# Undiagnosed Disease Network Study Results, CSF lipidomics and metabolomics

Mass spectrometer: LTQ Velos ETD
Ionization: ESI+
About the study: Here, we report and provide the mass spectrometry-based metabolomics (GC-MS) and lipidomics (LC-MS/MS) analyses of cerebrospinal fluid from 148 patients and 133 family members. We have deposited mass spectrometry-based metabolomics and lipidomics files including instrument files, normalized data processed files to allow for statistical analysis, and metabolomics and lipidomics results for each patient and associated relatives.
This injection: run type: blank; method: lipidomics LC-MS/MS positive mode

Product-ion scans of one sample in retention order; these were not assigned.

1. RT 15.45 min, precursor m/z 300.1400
mz	int
283.1961	100
282.2502	66
274.1116	11
265.1589	19
264.1863	15
259.0053	8
257.9885	13
256.2705	10
244.9997	36
242.1667	15
241.0452	12
240.0243	29
214.9508	25
171.1072	14
168.0522	15
139.0049	8
133.0366	8
82.1077	11

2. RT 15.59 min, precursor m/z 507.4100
mz	int
499.0021	18
490.2464	29
489.2595	73
471.1610	29
462.2856	18
449.8361	25
449.0088	38
448.3074	68
447.2298	100
423.0671	59
421.9464	18
395.2220	47
387.2582	15
371.2743	16
283.0251	17
271.1528	12
253.0888	18
224.9803	28

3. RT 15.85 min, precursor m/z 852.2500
mz	int
817.3204	100
816.6246	27
815.5696	10
792.3987	5
767.0001	8
579.1131	7
521.2049	4
505.2154	7
503.1030	7
447.2015	8
445.1459	6
431.1826	6
428.9856	6
371.0766	8
357.0646	20
356.0744	15
355.1571	25
280.9819	6

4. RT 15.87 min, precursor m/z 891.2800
mz	int
883.6090	9
874.2357	23
873.4620	19
865.8618	13
864.9304	13
855.0549	32
848.0970	18
834.1626	12
833.2510	30
831.7657	19
830.9695	21
828.9110	12
807.0758	30
806.0208	100
787.6991	10
771.3381	14
645.6915	11
445.0680	9

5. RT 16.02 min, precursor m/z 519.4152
mz	int
510.7970	61
502.4391	38
501.4002	63
492.8996	17
483.2775	59
478.5303	16
477.1519	38
462.0798	35
461.3187	77
459.4125	100
451.0978	21
449.1948	25
437.0534	20
434.8304	88
419.1797	20
399.1478	16
385.3170	18
240.9248	16

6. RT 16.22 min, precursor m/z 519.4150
mz	int
512.9476	22
510.6170	20
503.0559	29
501.6671	100
500.8098	25
484.1921	27
483.1674	30
475.0573	18
462.0481	21
461.1371	43
460.0969	55
459.0642	74
456.7286	20
437.0616	15
434.8546	43
433.7252	26
419.4254	15
377.7764	17

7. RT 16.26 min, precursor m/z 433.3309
mz	int
416.1941	18
415.1704	9
397.1828	3
374.8829	4
372.9862	8
348.0562	3
322.9897	4
320.8875	4
307.1632	25
293.1951	24
289.1200	83
288.3285	11
275.1071	100
274.1512	6
148.9658	27
141.0854	79
127.0775	67
85.0728	45

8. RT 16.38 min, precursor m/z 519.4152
mz	int
508.1420	15
502.3938	30
501.3859	77
484.4975	36
483.2302	45
476.9187	22
475.5176	30
461.8549	42
460.8707	100
459.1234	70
434.9043	51
434.0346	47
407.0759	18
403.4209	47
401.1170	19
385.2053	29
371.1565	15
311.3488	20

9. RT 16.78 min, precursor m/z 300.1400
mz	int
283.2014	100
282.3498	78
273.1752	8
272.3039	15
265.0585	12
259.0506	6
258.0927	6
256.1986	13
245.1067	44
241.1614	45
240.2103	20
235.9222	8
215.0552	19
212.2039	30
199.2497	17
156.9987	10
114.0651	5
81.0418	12

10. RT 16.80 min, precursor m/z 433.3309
mz	int
416.2459	11
415.1976	8
397.0958	5
374.9395	6
373.1136	6
348.9167	3
322.9550	4
320.8737	10
307.1147	25
293.1517	25
289.0265	98
287.0686	2
275.0614	100
148.9402	28
141.0873	89
127.0719	73
99.0558	18
85.0707	40

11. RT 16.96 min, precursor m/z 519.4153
mz	int
510.9004	17
502.4081	18
501.3990	100
483.9925	26
483.1913	30
477.1193	30
475.0497	17
462.2095	21
461.1943	94
460.1855	23
459.2342	49
456.2416	13
437.0230	23
434.8813	48
433.8810	34
403.9690	12
402.9473	13
224.9761	14

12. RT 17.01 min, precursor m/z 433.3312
mz	int
433.3368	10
416.2077	13
415.2839	5
397.0771	4
375.1580	4
373.0106	4
347.9450	4
322.7435	8
321.0396	8
307.1252	28
293.1118	30
289.0743	95
275.0365	100
148.9855	26
141.0833	83
127.0881	66
99.1244	17
85.0456	42

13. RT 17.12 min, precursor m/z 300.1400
mz	int
283.2279	100
282.0042	54
267.0993	15
258.9608	9
258.0026	11
253.2507	8
242.1059	38
240.0267	34
222.2232	10
214.8663	11
210.2666	6
198.9978	11
187.0846	9
168.1200	9
108.0683	7
90.9526	10
83.0586	9
77.0889	19

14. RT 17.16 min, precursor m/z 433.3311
mz	int
433.3350	14
416.2173	15
415.2945	9
375.0896	5
373.0311	5
348.8964	5
347.9755	5
320.9760	6
307.1385	24
293.2086	28
289.1104	92
288.0653	7
275.0903	100
148.9731	28
141.1228	82
127.0852	73
99.0753	19
85.1116	46

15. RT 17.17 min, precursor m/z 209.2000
mz	int
191.0039	97
182.1479	36
181.0737	3
168.0953	3
166.9629	61
166.0719	4
148.9981	100
139.1570	19

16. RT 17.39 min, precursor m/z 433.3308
mz	int
416.2870	12
415.1447	6
397.2007	4
374.7551	5
373.1240	6
348.9635	3
322.9945	6
320.8946	8
307.2283	21
293.1551	30
289.0543	100
275.0803	90
273.7122	3
148.9971	21
141.1110	78
127.0704	74
99.1066	16
85.0728	48

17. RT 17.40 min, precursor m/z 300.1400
mz	int
283.1944	100
282.3363	27
257.1919	8
245.1872	17
242.1764	6
241.0797	31
240.0461	6
232.0802	13
226.1745	6
221.0256	9
219.1737	10
214.9449	29
199.1037	8
196.1321	8
187.2203	9
180.1130	10
171.1094	7
168.0710	11

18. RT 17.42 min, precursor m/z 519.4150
mz	int
513.9312	24
504.4604	15
502.2101	34
501.2407	100
493.1914	14
483.9845	33
482.8538	29
477.2975	48
461.9264	25
460.9734	62
459.9324	34
459.0477	66
457.4152	16
443.3532	14
434.9765	81
433.8983	32
431.2215	17
311.2927	22

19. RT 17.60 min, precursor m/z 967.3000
mz	int
958.8458	39
950.5547	57
949.7553	82
948.7662	24
931.6870	43
926.7738	32
922.6879	29
910.1350	33
909.4047	57
907.4052	78
906.6571	66
904.4519	26
883.1042	54
882.1241	100
877.4728	26
851.3129	32
849.2548	67
521.3874	27

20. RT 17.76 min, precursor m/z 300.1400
mz	int
290.8670	10
283.0926	100
282.2262	76
271.2617	25
258.9470	26
256.9504	10
254.1717	5
245.2233	6
241.0148	14
240.1314	17
230.2275	13
229.2208	11
225.2124	22
216.1495	9
214.9391	9
199.9631	7
168.0547	23
114.0647	12

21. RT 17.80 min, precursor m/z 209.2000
mz	int
191.0282	97
190.1790	5
182.1817	33
167.0564	55
149.0059	100
139.1365	23

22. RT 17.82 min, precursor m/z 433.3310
mz	int
416.2563	15
415.3016	11
397.2539	7
375.7971	3
374.8583	8
373.1440	10
347.9624	7
322.9966	5
320.9705	8
307.1976	26
293.0947	31
289.0856	86
287.9361	4
275.0747	100
149.0584	27
141.0500	85
127.1612	74
99.0766	17

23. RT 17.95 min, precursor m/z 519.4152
mz	int
502.2596	35
501.3145	100
483.2015	30
477.3121	30
476.1917	13
475.0846	18
473.3062	17
462.0179	20
461.0736	32
459.1990	65
437.8133	9
434.9321	65
433.9500	42
429.2942	17
403.0700	16
401.2095	17
371.1564	13
311.2527	18

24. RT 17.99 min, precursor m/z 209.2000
mz	int
191.0594	89
182.1641	31
167.0491	51
149.0031	100
139.1013	24
69.0800	3

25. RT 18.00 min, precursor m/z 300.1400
mz	int
286.9356	7
283.2252	95
282.2328	100
273.0598	9
266.0248	5
259.0732	8
254.1679	5
243.1053	28
242.0806	14
240.9955	24
239.1087	14
230.9822	5
223.2688	5
207.1473	11
189.1212	10
170.0919	12
169.0681	5
111.1088	8

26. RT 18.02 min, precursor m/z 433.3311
mz	int
416.2527	14
415.2856	7
397.2501	6
375.2745	4
373.1105	6
348.9099	3
347.9073	5
322.9249	9
320.9228	8
307.1917	25
293.2192	26
289.0753	96
275.0662	100
149.0540	23
141.1540	82
127.1266	73
99.1027	17
85.1190	49

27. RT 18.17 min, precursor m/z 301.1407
mz	int
292.8995	6
284.0240	9
283.0727	20
255.1913	9
245.1599	10
242.0620	6
241.0726	18
240.2299	100
218.9460	6
215.2584	7
205.0982	5

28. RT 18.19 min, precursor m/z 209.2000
mz	int
191.0446	90
189.9709	3
182.1850	27
181.1734	2
166.9660	47
152.1691	3
149.0085	100
139.1382	19

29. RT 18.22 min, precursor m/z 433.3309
mz	int
416.1826	15
415.3340	10
397.0993	5
388.9914	3
375.1779	3
373.0307	4
347.8851	3
322.9866	5
320.9968	5
307.1664	24
293.2018	25
289.0693	100
275.0855	91
149.0747	25
141.1313	78
127.0997	67
99.0505	18
85.0472	42

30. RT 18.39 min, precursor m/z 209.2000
mz	int
191.0105	91
182.1796	28
166.9935	52
153.1180	5
149.0109	100
139.1591	13

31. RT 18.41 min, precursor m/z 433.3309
mz	int
416.2694	16
415.2408	10
397.1519	6
375.1369	4
374.3988	4
373.1517	8
348.8980	3
322.8783	6
320.8939	8
307.1808	32
293.1772	30
289.1495	100
275.1937	98
148.9765	27
141.0959	75
127.0784	84
99.1191	21
85.0947	47

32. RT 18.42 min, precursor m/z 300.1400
mz	int
282.0930	80
263.2773	12
260.9617	8
259.1204	42
245.1412	18
243.0314	9
242.0965	15
240.9693	48
240.2295	100
232.9610	11
226.2670	12
225.2807	12
215.0367	23
202.9353	8
199.1764	12
184.2178	9
182.1021	7
106.1006	12

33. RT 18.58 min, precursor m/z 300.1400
mz	int
298.3694	18
283.2891	100
282.1530	31
272.1967	15
264.0723	19
255.3148	13
254.1967	10
245.1487	27
243.9278	30
241.1706	36
239.2903	17
236.8610	9
199.0264	9
171.0639	11
156.9881	20
142.9224	12
134.1430	11
131.0277	14

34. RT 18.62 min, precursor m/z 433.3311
mz	int
424.8067	3
416.2581	18
415.1966	7
397.2012	11
374.9603	6
372.9891	3
348.8484	4
322.9447	4
320.8779	7
307.1030	24
293.1313	24
289.0614	94
275.0504	100
148.9701	26
141.1094	88
127.0480	69
99.1377	20
85.1151	50

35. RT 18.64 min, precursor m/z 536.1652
mz	int
503.1082	3
415.0374	44
359.0290	7
355.0708	2
344.9769	12
341.0183	16
326.9663	13
299.0621	48
281.0514	100
239.0953	3
225.0433	2
223.0639	9
221.0847	13
167.0556	3
149.0451	37
147.0659	18

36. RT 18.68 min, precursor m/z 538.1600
mz	int
417.0353	80
416.0380	13
415.0370	12
361.0268	11
346.9741	15
343.0157	18
328.9635	19
301.0594	49
300.0625	18
299.0620	39
283.0487	100
282.0518	40
281.0514	84
223.0661	11
221.0844	16
151.0417	17
149.0450	63
147.0658	31

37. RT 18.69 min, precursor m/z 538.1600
mz	int
521.0794	100
505.0352	41
283.0193	11
282.0060	5
281.0334	8

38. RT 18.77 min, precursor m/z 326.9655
mz	int
326.9659	100
249.1479	1
215.0704	7
164.9206	1
137.0238	2
133.0860	1
98.9839	1

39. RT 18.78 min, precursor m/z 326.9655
mz	int
309.2575	100
308.2931	17
295.2210	13
283.1589	14
271.2516	17
269.1187	16
267.1302	25
265.1170	13
253.1700	40
250.9452	55
239.1860	30
235.1973	12
220.9781	33
215.2055	11
211.0744	14
177.1054	37
133.0875	73
89.0916	16

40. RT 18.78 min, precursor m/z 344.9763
mz	int
327.2351	12
319.1574	27
284.9221	33
284.2975	11
262.9814	89
257.2535	11
223.2476	9
215.1323	17
197.1220	16
163.1128	11
128.9535	42
121.1155	11
104.9922	100
102.1001	11

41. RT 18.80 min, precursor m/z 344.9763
mz	int
328.2278	24
327.2090	100
326.2003	11
310.0829	7
308.8702	17
304.1074	7
302.9715	19
301.0912	8
287.2319	15
284.8923	26
271.1931	9
267.2103	7
263.8715	7
263.0330	43
259.8319	19
241.1815	7
213.1492	7
205.1531	7

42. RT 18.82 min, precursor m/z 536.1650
mz	int
503.1082	3
415.0371	43
359.0288	7
355.0702	2
344.9770	12
341.0181	15
326.9662	13
299.0620	47
281.0514	100
239.0955	2
225.0433	2
223.0638	9
221.0846	12
167.0553	3
149.0450	36
147.0658	19

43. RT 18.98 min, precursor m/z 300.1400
mz	int
283.2317	100
282.2437	39
264.1774	20
259.0070	22
255.0665	10
245.1024	31
242.0966	11
241.2965	19
223.2692	14
218.2668	15
214.1966	9
200.1536	9
193.0508	10
187.1775	8
168.0919	9
161.1911	8
144.8279	8
95.1102	16

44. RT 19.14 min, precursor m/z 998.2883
mz	int
992.1292	8
657.4709	7
574.5485	7
564.2055	8
478.5215	7
429.0875	12
359.0282	25
355.0707	100
341.0183	60
299.0638	15
285.0099	38
281.0514	33
266.9987	29
225.0425	11
223.0628	7
149.0450	17
142.1456	8
105.9172	7

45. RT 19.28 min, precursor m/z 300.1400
mz	int
283.1514	100
282.1772	38
277.0107	21
263.7950	7
258.8938	25
254.2432	11
245.0892	12
243.0649	24
240.9577	12
240.0450	20
215.0317	10
173.1635	5
170.0318	9
168.1268	11
145.1070	10
143.0779	6
95.0762	5
81.0304	14

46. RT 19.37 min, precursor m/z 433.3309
mz	int
416.2667	20
415.2648	7
397.0695	4
375.1079	9
372.9555	9
347.9808	5
322.8827	5
320.9091	8
307.1957	22
293.1090	30
289.1502	96
288.2208	8
275.0866	100
148.9745	26
141.0771	92
127.0819	79
99.0541	22
85.0850	55

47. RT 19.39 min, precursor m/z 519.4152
mz	int
511.2565	20
509.8181	24
502.1196	23
501.2932	96
483.3451	37
477.0857	33
475.0826	19
461.9410	56
460.9283	61
460.1766	34
459.2495	100
456.1671	14
434.9142	71
433.7314	45
403.1237	22
401.1731	18
387.0285	15
311.2741	14

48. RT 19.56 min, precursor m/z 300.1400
mz	int
283.1870	100
282.1992	54
264.1709	8
258.9001	11
258.0747	26
244.9431	10
243.0057	7
241.8114	8
240.9401	45
240.1306	17
236.0131	5
215.0330	29
188.0428	10
170.8643	5
167.9140	5
151.1336	9
141.0920	8
80.9978	6

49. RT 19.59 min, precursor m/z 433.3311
mz	int
424.8465	5
416.2118	19
415.3290	7
397.2327	5
374.9542	6
373.2124	4
347.9442	4
322.9499	4
320.8736	8
307.1396	27
293.1413	28
289.0268	100
275.0547	99
148.9541	24
141.0434	85
127.0875	77
99.0530	22
85.0729	49

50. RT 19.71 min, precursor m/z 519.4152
mz	int
510.1971	17
502.1977	40
501.2747	100
483.3549	44
482.4952	14
477.2180	16
475.0950	35
473.2594	15
460.9973	45
459.9832	25
458.9146	59
434.9372	76
433.9061	30
401.8490	22
385.2262	16
371.0921	20
333.1961	15
311.2833	35

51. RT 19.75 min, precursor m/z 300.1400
mz	int
283.8535	28
283.2475	100
271.2442	19
270.2284	13
267.2647	15
255.1733	8
254.1740	21
245.2134	25
241.1463	22
240.1639	13
234.1255	13
215.1958	74
180.9284	18
170.0940	23
156.0585	10
124.0148	29
111.9933	8
108.0034	9

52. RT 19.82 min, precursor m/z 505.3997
mz	int
505.3930	100
497.1137	29
488.5013	22
487.4619	18
468.9872	5
463.1757	8
456.9261	4
449.3633	5
446.6807	18
445.1252	19
431.2326	4
421.0325	21
419.8777	12
389.2377	6
387.3585	5
385.3616	8
378.7980	6
371.3792	5

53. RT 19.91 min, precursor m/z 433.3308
mz	int
433.3343	14
416.2382	12
415.2068	9
375.1589	7
374.4022	4
373.1566	6
348.3828	5
322.8705	5
320.8522	8
307.2309	23
293.0883	29
289.1073	100
275.0757	99
149.0435	23
141.1064	76
127.0783	74
99.1274	22
85.0824	48

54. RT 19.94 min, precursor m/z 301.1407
mz	int
283.1214	15
259.0549	6
255.1341	8
245.1729	22
241.1849	13
240.2554	100
170.9412	4

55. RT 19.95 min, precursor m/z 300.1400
mz	int
283.0810	45
282.1545	100
264.0394	24
261.7307	14
259.8444	15
258.0033	12
244.8447	25
242.1259	58
241.0269	29
232.1748	14
225.2572	11
215.9283	11
214.9973	17
185.9469	14
161.1811	10
142.1435	12
124.1197	14
81.0264	12

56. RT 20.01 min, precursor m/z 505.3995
mz	int
497.3888	90
496.7799	100
488.3190	87
487.4146	98
485.9435	16
470.3419	12
469.2694	26
447.0783	54
445.9940	30
445.1761	48
442.1049	20
420.8683	57
419.7492	34
406.0215	13
405.3791	15
391.1394	11
389.1228	19
281.0361	13

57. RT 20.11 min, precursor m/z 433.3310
mz	int
416.2472	18
415.2912	9
397.2018	5
375.1265	6
374.0392	3
373.0168	3
349.0408	3
322.8837	6
320.9576	8
307.1352	24
293.1755	25
289.0510	100
275.0959	96
211.0207	3
148.9883	26
141.1549	92
127.1042	66
85.0851	47

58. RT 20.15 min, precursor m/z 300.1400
mz	int
285.1259	20
283.2110	100
273.0077	5
270.0422	6
268.2512	5
260.0328	6
259.0281	8
256.0281	5
245.0316	16
240.8710	15
239.9345	16
228.0980	5
214.9815	19
171.0500	14
169.1869	6
151.1978	5
106.0016	9
85.1120	5

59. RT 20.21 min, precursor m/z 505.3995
mz	int
496.9952	100
495.9662	11
488.3489	41
487.4973	48
463.0479	9
448.1235	15
447.1211	36
446.1405	21
445.5158	13
444.8465	18
421.0740	38
419.9609	31
386.9849	17
386.1838	10
385.0852	22
329.3808	9
283.1017	11
152.1782	8

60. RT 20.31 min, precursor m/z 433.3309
mz	int
416.3118	19
415.4587	11
397.1259	4
374.7872	8
373.1936	6
348.8964	3
347.9690	5
322.8520	10
320.9637	10
307.2536	26
293.1379	29
289.1244	100
275.0928	96
149.0167	25
141.0997	82
127.0571	72
99.0189	23
85.0653	47

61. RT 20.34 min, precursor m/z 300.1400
mz	int
283.2448	100
282.1794	62
271.0653	5
257.9468	4
254.1079	4
245.1270	29
241.9597	6
241.0659	48
240.1535	86
236.1955	12
232.2706	7
230.1305	15
225.0914	10
216.1765	9
211.1165	6
185.9366	9
108.1153	5
81.0019	4

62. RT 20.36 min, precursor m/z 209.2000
mz	int
191.8826	2
190.9919	100
182.1877	32
167.0307	47
152.1747	3
151.0798	2
149.0181	98
139.0860	27
100.1331	9

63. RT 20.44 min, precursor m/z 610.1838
mz	int
489.0564	3
418.9958	3
415.0373	11
400.9853	17
355.0705	100
344.9771	3
326.9662	3
299.0621	11
285.0099	17
281.0514	22
266.9994	15
239.0952	7
221.0846	34
149.0451	13
147.0659	7

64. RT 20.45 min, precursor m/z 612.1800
mz	int
417.0353	14
402.9829	19
357.0681	100
356.0709	38
355.0704	61
299.0621	9
287.0070	13
285.0099	16
283.0486	16
282.0518	8
281.0513	19
268.9963	11
266.9995	13
223.0812	15
222.0852	10
221.0845	38
149.0450	19
147.0658	9

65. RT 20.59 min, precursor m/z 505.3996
mz	int
505.3922	100
497.0275	80
488.3168	38
487.5111	40
470.2384	32
468.0565	13
448.1286	19
447.1828	28
446.0792	24
445.1311	36
420.9641	35
419.9027	10
417.2355	13
388.9710	15
386.8904	13
384.7361	12
344.7884	12
329.1875	15

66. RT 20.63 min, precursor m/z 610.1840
mz	int
489.0564	2
418.9952	4
415.0370	11
400.9852	16
355.0703	100
344.9772	3
326.9659	4
299.0618	10
285.0098	17
281.0513	23
266.9992	14
239.0953	7
221.0845	33
149.0450	14
147.0657	6

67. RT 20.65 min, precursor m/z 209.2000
mz	int
191.0808	91
182.2142	35
173.2124	2
167.9615	3
166.8980	49
153.1533	6
152.1985	6
151.1997	3
149.0068	100
139.1591	27

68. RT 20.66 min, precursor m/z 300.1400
mz	int
283.1786	89
282.1970	100
276.8871	6
273.2177	10
264.8422	6
255.2690	10
247.0427	16
245.1979	13
241.0990	4
214.9240	7
208.1131	8
199.0108	4
198.1891	4
190.1002	8
187.2079	4
132.0726	8
97.9871	8
80.9841	4

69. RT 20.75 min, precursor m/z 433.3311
mz	int
416.2592	16
415.2533	9
397.1659	4
374.9804	5
372.9910	7
348.9806	3
347.9796	4
322.8687	6
320.8929	9
307.1173	29
293.1425	28
289.0448	100
275.0382	96
148.9686	25
141.0932	81
127.0770	67
99.0593	16
85.0737	46

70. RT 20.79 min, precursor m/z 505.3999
mz	int
497.0550	100
488.2881	43
487.4070	41
470.3303	10
463.3256	15
445.2508	22
431.0811	8
422.8472	13
421.0126	22
420.1081	11
411.0938	8
393.2451	12
392.2432	9
389.0911	10
387.2021	9
357.3835	9
337.2618	11
329.4019	14

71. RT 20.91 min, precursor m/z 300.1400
mz	int
283.8618	10
283.2328	100
282.2201	65
269.3388	10
259.0185	22
258.1617	9
245.1002	16
241.2191	22
240.2342	23
232.0968	9
221.1847	30
217.8943	12
216.0718	6
215.1034	11
200.1461	8
144.0026	6
102.0311	6
81.9394	8

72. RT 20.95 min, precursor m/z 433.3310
mz	int
416.1763	16
415.1933	10
397.2791	7
375.0848	7
373.0997	7
347.9073	4
322.8983	6
320.8687	9
307.1664	24
293.1394	26
289.0962	94
288.1661	5
275.0453	100
148.9464	23
141.0900	69
127.1245	69
99.0986	18
85.0923	54

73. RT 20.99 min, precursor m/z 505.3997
mz	int
496.9522	100
490.0405	8
488.3748	51
487.3844	69
465.2083	9
463.1805	8
462.0759	17
459.5021	9
447.2453	22
446.2063	22
445.4168	22
439.2080	8
420.8167	31
420.0272	22
387.1712	16
385.1854	12
355.2928	9
139.1775	9

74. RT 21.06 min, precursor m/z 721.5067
mz	int
663.4513	11
607.3864	41
552.3206	11
551.3289	75
495.2655	26
469.3344	19
371.1578	12
357.1462	12
339.2557	11
309.2761	14
291.2323	68
283.2632	11
247.2060	55
165.0914	12
147.0805	14
133.0860	100
131.0691	11
107.9657	11
